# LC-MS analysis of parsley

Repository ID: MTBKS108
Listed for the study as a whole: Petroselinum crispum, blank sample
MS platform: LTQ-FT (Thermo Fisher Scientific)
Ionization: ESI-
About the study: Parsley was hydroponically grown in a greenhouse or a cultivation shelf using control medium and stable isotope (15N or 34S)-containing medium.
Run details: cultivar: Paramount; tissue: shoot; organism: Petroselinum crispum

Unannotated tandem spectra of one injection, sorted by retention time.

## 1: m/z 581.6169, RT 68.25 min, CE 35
mz: 331.1954 381.1039 382.0638 471.7513 473.3178 492.5910 497.3623 535.0427 537.3360 546.1600 559.5693 561.2387 563.3924 564.3669
abundance: 57 29 34 29 25 27 27 51 100 27 28 25 58 51

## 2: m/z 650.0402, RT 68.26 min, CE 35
mz: 306.1091 413.4165 474.4639 529.2938 587.3680 589.4409 604.6191 606.2472 607.3307 610.0607 614.4014 631.1988 632.0485 641.4380
abundance: 10 8 12 8 8 8 15 100 7 10 16 14 18 12

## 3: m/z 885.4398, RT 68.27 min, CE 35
mz: 266.1053 307.8977 484.0997 502.3260 520.1565 736.3151 754.4516 798.3613 823.3541 837.6236 841.1100 855.3825 867.3853
abundance: 16 4 5 25 4 26 4 15 34 8 19 100 69

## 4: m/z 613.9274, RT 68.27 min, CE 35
mz: 359.3771 419.2255 569.3351 570.1161 595.2578 596.2689
abundance: 8 5 8 6 100 17

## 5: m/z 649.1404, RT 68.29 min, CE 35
mz: 605.1570
abundance: 100

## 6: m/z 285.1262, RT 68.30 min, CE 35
mz: 153.1205 223.2379 239.1209 241.2047 257.0037 265.2126 267.0713 269.1982
abundance: 5 11 5 40 7 5 100 21

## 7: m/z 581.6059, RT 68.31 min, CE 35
mz: 253.0868 335.0971 416.4675 431.3458 435.2405 509.4431 510.3778 519.4114 535.1334 537.1608 538.1389 545.4240 563.3022 564.2138
abundance: 21 37 32 26 27 29 28 25 45 100 61 52 93 27

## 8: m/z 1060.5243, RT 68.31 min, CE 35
mz: 308.1864 374.1517 545.2198 725.7902 731.6644 812.7695 998.2299 1000.3600 1015.8069 1018.2661 1024.1733 1026.8094 1043.4990 1044.5870
abundance: 16 19 10 13 10 12 23 100 48 22 22 10 22 33

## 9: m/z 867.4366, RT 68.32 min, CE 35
mz: 504.2737 635.2251 736.4595 780.3249 823.3216 849.4681
abundance: 27 4 24 100 13 12

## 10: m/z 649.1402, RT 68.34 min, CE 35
mz: 605.1186
abundance: 100

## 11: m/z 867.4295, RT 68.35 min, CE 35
mz: 268.2091 504.3257 617.2336 635.4677 705.3331 736.3815 762.5045 780.4334 806.4420 823.2568 849.4976
abundance: 10 31 5 5 6 24 4 100 4 20 13

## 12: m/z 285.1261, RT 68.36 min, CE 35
mz: 153.0266 213.2084 217.2029 239.2784 241.1823 257.0609 267.0893 268.0432 269.1971
abundance: 6 4 7 6 39 9 100 5 22

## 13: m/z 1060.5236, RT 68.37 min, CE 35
mz: 306.0405 308.2968 731.6060 871.4081 933.2927 958.4883 982.7986 1000.4490 1002.7015 1016.0024 1026.3218 1030.9042 1032.2501 1044.1423
abundance: 34 68 31 25 100 23 38 57 62 60 37 31 33 56

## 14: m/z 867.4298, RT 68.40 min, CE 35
mz: 249.8008 487.3622 504.4147 505.3325 618.3295 737.3640 780.3232 781.5175 822.4586 824.2762 850.2474
abundance: 7 6 10 20 8 35 7 100 5 21 15

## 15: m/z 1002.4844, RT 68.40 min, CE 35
mz: 288.2952 306.1865 308.2748 510.2311 695.2032 798.4498 873.4698 940.9161 956.0203 959.2634 970.7203
abundance: 6 100 5 4 12 4 4 4 4 5 12

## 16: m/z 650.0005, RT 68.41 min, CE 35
mz: 307.2947 431.1761 510.6603 533.5979 554.4778 564.2029 589.2192 591.0837 603.9829 605.1589 606.2422 607.1231 631.2767 632.1715
abundance: 10 7 10 7 6 8 10 7 30 100 70 16 11 7

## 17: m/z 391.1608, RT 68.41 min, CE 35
mz: 295.8914 299.2085 327.3127 331.0962 333.3486 335.2952 345.1433 348.3130 373.1269
abundance: 6 5 4 13 7 7 100 7 37

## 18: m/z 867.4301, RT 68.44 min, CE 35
mz: 268.0470 504.3929 505.3223 737.3901 781.3652 807.3777 824.4736 850.2373
abundance: 6 9 7 18 100 12 9 6

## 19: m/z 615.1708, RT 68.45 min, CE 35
mz: 307.1344 325.1406 349.1478 425.3491 427.2659 451.4067 469.1915 471.1685 509.2117 513.0433 553.2361 569.1187 579.3023 597.2651
abundance: 24 10 10 8 44 15 100 93 20 14 8 10 10 52

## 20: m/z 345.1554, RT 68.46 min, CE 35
mz: 112.9445 147.1159 159.0179 161.0849 183.0897 281.0753 298.9201 300.7394 309.3659 322.0212 327.3036 328.7649
abundance: 11 4 4 55 100 21 17 18 4 4 45 6

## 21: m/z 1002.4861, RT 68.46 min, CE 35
mz: 306.2225 425.1070 588.4504 826.5262 833.4226 849.1597 881.5562 906.6021 909.6930 919.2465 922.2097 940.5002 970.5950 984.4098
abundance: 100 22 47 20 15 15 19 22 20 14 29 47 21 78

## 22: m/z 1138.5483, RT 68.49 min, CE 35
mz: 847.7614 865.3389 1009.4250 1120.4470
abundance: 5 100 38 76

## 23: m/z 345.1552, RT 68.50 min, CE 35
mz: 112.9842 161.0276 183.1492 225.2355 239.0307 257.2001 281.0432 283.1326 299.2304 301.2623 311.2754 326.7025 327.3966
abundance: 12 50 100 4 5 7 26 15 7 29 8 12 42

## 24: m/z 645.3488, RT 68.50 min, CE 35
mz: 473.1416 545.2373 547.1734 553.0062 577.2896 581.0113 585.4037 599.4700 601.1014 605.0239 615.1780 617.3983 625.5610 627.2855
abundance: 10 13 5 5 4 100 12 8 4 5 5 6 7 7

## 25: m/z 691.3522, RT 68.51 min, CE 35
mz: 455.2050 501.4349 520.6850 566.9289 583.1136 595.5969 618.8628 645.1177 647.1702 657.5490 659.0438 661.3876 671.0761 673.4521
abundance: 34 36 34 39 48 43 37 40 100 32 57 46 36 67

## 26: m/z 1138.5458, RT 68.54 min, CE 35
mz: 847.4756 865.4580 922.0444 952.6154 1009.4562 1045.3314 1076.5010 1094.3503 1102.4955 1120.5059
abundance: 5 100 4 7 47 6 4 6 11 95

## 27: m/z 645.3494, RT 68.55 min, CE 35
mz: 279.1878 389.3526 417.4283 557.1789 580.9565 601.2084 613.5538 626.4892 627.3013
abundance: 6 5 5 6 100 6 5 4 6

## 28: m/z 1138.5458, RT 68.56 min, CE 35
mz: 848.2811 865.5972 866.3719 952.6018 1009.9371 1010.6372 1046.0398 1095.3975 1103.3571 1121.3997
abundance: 5 21 93 4 16 27 4 9 9 100

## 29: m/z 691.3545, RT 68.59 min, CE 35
mz: 293.3551 552.3483 561.6860 587.0820 595.2352 607.3299 613.1711 629.3215 644.7510 645.7473 647.2200 671.1561 673.3190 674.1112
abundance: 39 61 25 71 76 35 100 33 39 66 43 31 68 27

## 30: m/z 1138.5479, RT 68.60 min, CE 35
mz: 865.3307 866.3993 991.9766 1009.8951 1010.5825 1030.8103 1046.5099 1095.5269 1103.3340 1121.1154 1121.7166
abundance: 13 100 6 13 35 5 6 12 8 45 47

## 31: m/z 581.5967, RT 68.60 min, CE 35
mz: 253.2224 285.2505 331.0989 360.2021 430.9615 485.3113 494.2165 521.4285 523.2129 535.4411 536.6468 537.3415 560.9361 563.3155
abundance: 16 17 25 17 17 17 19 28 24 29 16 100 22 92

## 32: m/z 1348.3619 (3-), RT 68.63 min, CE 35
mz: 459.8593 1007.4675 1106.8513 1267.4357 1319.0870 1824.7699
abundance: 62 32 100 24 86 54

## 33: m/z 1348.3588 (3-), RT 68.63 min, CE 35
mz: 1095.2603 1269.2887 1309.3718 1329.0635 1330.8259
abundance: 63 18 92 82 100

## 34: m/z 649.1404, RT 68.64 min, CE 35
mz: 473.6572 587.5757 601.4286 604.3902 606.1241 609.6968 614.4006 631.4831
abundance: 6 11 4 8 100 6 5 5

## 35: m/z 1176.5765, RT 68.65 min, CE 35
mz: 583.0890 667.5295 865.6190 931.5369 999.7189 1042.2991 1060.2898 1075.6462 1089.1866 1091.5933 1114.3230 1116.3474 1131.8964 1158.6172
abundance: 17 10 30 20 10 11 22 36 11 13 65 10 13 100

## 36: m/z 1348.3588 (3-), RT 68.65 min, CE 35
mz: 936.1650 1317.2667 1320.6472
abundance: 17 100 72

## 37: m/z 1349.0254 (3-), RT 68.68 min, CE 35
mz: 830.6002 1232.5055 1304.5573 1312.1870
abundance: 100 15 40 52

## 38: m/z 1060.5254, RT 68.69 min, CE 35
mz: 306.1567 374.2701 667.0123 725.6219 751.2241 787.4408 866.0587 931.4445 998.4211 1013.8833 1014.7285 1024.2725 1030.0693 1042.2697
abundance: 100 7 7 11 11 16 18 32 87 7 65 58 9 97

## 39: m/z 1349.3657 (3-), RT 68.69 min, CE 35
mz: 1304.6526 1322.8965 1341.7075
abundance: 39 100 27

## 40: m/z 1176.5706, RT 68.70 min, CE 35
mz: 662.2174 865.2461 869.0498 881.4330 931.0612 1024.5781 1042.3911 1089.4449 1092.3522 1097.3876 1114.7192 1119.2565 1140.4204 1158.3040
abundance: 29 42 92 11 19 13 100 26 33 45 34 19 15 61

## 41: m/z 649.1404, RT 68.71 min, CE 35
mz: 517.8844 545.3503 587.6497 603.4044 604.3845 606.2088
abundance: 6 5 4 5 7 100

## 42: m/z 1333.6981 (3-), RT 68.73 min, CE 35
mz: 1283.9880 1294.0457 1298.6517 1302.5441 1303.9889 1308.6443 1312.5688 1313.3123 1318.3599
abundance: 9 20 23 4 30 100 16 11 23

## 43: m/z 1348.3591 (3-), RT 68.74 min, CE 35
mz: 1013.9624 1323.7751 1326.3804
abundance: 56 100 61

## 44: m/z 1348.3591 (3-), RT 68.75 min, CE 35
mz: 1010.1388 1103.2013 1288.9082 1328.7151
abundance: 67 23 49 100

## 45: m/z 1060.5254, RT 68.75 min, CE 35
mz: 306.1631 329.9305 906.1204 917.4611 931.5764 998.2585 1006.6035 1013.8757 1014.6742 1015.6824 1024.6016 1042.2622
abundance: 49 7 6 12 7 47 12 48 5 7 35 100

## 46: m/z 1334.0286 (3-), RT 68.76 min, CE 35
mz: 1284.1615 1294.1792 1298.3943 1299.1008 1302.7169 1303.5933 1304.2991 1308.6989 1312.3672 1313.2185 1318.3843 1319.0153
abundance: 4 13 14 7 5 7 21 100 4 11 10 5

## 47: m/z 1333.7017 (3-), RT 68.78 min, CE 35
mz: 1283.8965 1293.9546 1298.4226 1302.8363 1303.9896 1308.5963 1312.7264 1318.4933
abundance: 7 14 25 5 26 100 26 19

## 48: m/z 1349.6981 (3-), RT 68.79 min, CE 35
mz: 587.2858 821.4783 937.3727 1051.4182 1305.2134 1315.7286
abundance: 78 68 39 53 54 100

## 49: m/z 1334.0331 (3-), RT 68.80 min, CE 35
mz: 1293.9771 1298.9261 1302.8135 1304.1372 1308.7880 1312.4852 1313.3218 1318.2767 1318.9552
abundance: 19 18 4 28 100 6 11 12 11

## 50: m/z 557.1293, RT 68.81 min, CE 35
mz: 471.0837 513.1688
abundance: 5 100

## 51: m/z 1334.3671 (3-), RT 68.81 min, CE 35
mz: 1284.1298 1294.1414 1294.7871 1298.6101 1299.2751 1302.9363 1303.9824 1304.6393 1308.4044 1309.0590 1313.1648 1313.8710 1318.5684 1319.2714
abundance: 4 11 7 13 13 8 14 21 8 100 19 5 11 11

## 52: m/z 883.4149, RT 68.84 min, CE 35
mz: 545.3012 563.3839 596.2522 672.9763 707.7726 766.9173 785.3813 810.7054 815.6085 817.1570 837.4675 839.0768 864.8701 865.5068
abundance: 41 90 62 31 48 59 79 41 60 32 100 71 46 52

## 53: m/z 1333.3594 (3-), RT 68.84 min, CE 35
mz: 1283.8036 1293.7563 1298.3979 1302.2649 1303.7001 1308.4161 1312.7102 1318.2223
abundance: 7 15 20 10 33 100 19 17

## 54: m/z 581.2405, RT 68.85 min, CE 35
mz: 239.2576 285.2995 537.2158 563.2186
abundance: 7 16 100 5

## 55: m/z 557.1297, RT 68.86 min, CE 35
mz: 471.0952 513.1519
abundance: 6 100

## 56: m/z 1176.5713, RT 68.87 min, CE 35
mz: 376.0443 597.2666 846.2982 866.4449 1007.1101 1043.1016 1050.7100 1061.2274 1113.1377 1115.4554 1159.0754 1159.9789
abundance: 27 46 11 11 18 7 16 94 39 12 100 55

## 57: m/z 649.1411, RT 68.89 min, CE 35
mz: 605.2252
abundance: 100

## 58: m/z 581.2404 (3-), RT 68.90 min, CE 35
mz: 239.1300 285.1583 537.1840
abundance: 5 17 100

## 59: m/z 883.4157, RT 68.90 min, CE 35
mz: 325.1361 418.0491 467.3141 686.8658 703.2254 797.9538 818.8150 823.6833 837.0463 838.9868 847.5628 851.2704 860.2828 865.2059
abundance: 40 34 46 30 42 50 20 31 100 26 24 27 47 25

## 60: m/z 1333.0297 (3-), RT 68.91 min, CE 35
mz: 1283.9244 1287.8217 1293.8167 1298.1112 1298.7192 1303.6818 1308.3210 1312.7589 1318.5504
abundance: 5 4 25 19 17 40 100 27 29
